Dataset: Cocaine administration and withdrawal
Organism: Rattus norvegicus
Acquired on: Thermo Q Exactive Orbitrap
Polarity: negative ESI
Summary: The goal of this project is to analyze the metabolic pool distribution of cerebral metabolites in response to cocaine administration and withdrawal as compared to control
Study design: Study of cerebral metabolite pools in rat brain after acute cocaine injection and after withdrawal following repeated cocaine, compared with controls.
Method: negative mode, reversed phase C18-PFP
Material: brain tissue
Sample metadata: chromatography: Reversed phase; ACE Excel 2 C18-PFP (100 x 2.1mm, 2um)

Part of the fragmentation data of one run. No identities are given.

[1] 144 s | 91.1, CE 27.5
58.9 6
71.0 10
89.0 4
91.0 100

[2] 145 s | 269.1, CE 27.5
113.0 4
131.0 39
176.2 3
181.0 7
194.2 13
207.1 7
225.0 37
241.1 6
251.1 100
252.1 4
255.2 6

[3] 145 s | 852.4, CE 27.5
272.1 6
499.3 23
741.1 8
741.9 6
749.9 5
750.7 3
754.3 4
809.3 4
811.7 3
812.6 4
820.3 51
821.1 23
828.8 6
829.5 10
830.4 6
833.1 34
834.0 15
834.7 6
842.1 100
843.0 14

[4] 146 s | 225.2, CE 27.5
80.9 12
83.0 100
125.1 6
143.1 25
181.0 14
191.9 21
207.1 50
208.0 5
209.0 4

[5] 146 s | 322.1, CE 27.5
160.0 100
161.1 8

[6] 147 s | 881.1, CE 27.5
533.2 16
647.6 20
653.1 18
761.8 18
763.2 21
767.4 20
768.8 20
770.6 18
788.5 25
821.1 21
831.9 22
836.9 61
837.9 18
840.8 27
848.4 51
849.7 69
861.3 30
862.2 100
863.2 23
864.2 32
870.8 64
871.4 19

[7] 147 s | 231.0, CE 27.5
73.9 74
155.9 100
187.2 5
188.1 3

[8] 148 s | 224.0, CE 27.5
192.0 100

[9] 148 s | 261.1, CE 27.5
86.0 7
186.0 34
187.0 5
199.0 25
200.1 4
217.0 100
218.1 15

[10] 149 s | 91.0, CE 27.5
59.0 5
70.9 8
88.9 3
91.0 100

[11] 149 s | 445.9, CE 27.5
222.1 4
334.1 8
364.2 9
366.1 100
367.3 16
401.1 7
402.0 11
402.9 3
427.1 3
429.1 4

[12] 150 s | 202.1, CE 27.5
114.1 8
130.1 26
140.1 5
158.0 100
159.1 4
184.0 4

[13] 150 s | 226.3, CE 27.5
81.0 16
83.0 100
84.1 5
125.1 7
143.0 24
183.1 4
207.1 53
208.2 6

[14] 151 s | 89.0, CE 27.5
71.0 1
88.9 100

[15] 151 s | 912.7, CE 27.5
792.6 8
793.2 4
801.6 100
802.5 24

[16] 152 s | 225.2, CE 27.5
81.0 15
83.0 100
84.0 4
125.1 9
143.1 24
178.0 6
180.1 12
181.0 3
192.1 10
194.1 6
207.1 64
208.1 6
209.0 4

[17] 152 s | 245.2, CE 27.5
116.0 6
200.9 3
203.1 100
204.0 9

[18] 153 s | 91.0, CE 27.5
58.9 6
70.9 7
88.9 5
90.9 100

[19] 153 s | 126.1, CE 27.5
81.0 1
126.1 100

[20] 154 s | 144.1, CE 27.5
99.1 1
125.0 1
144.0 100

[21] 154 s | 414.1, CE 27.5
190.1 17
251.0 14
275.2 6
338.1 4
341.2 48
342.2 11
352.1 6
353.1 31
354.2 3
355.1 4
369.2 3
370.2 6
395.2 7
396.1 25
397.1 100
398.2 16

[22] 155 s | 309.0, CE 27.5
265.0 100

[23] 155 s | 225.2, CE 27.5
81.0 15
83.0 100
84.0 4
125.1 7
143.0 27
192.1 6
207.1 57
208.1 5
209.1 9

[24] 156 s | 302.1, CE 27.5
220.1 9
222.0 100
223.1 14
257.2 5
258.1 24
283.1 3

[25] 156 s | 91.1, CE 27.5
59.0 7
71.0 7
88.9 4
91.0 100

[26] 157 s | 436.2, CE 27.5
341.2 7
360.0 8
363.1 3
377.1 6
378.0 3
419.0 100
420.2 21

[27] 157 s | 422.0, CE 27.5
334.2 7
377.4 6
378.1 34
405.0 100

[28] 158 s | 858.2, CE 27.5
426.2 4
517.3 3
748.1 21
749.0 4
757.0 6
758.0 3
813.9 5
818.5 3
827.2 100
828.0 40
834.2 7
836.1 33
837.0 4
839.9 46
840.6 52
841.2 23
842.2 5
849.2 33

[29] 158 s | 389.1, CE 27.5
195.0 3
231.1 4
245.1 7
248.2 5
263.1 36
264.1 4
289.1 16
292.1 4
307.1 100
308.1 14
309.2 5

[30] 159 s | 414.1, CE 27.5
190.0 18
192.1 3
293.1 3
294.1 4
334.1 4
341.1 50
353.1 30
355.2 4
370.2 3
396.4 27
397.2 100
398.2 5
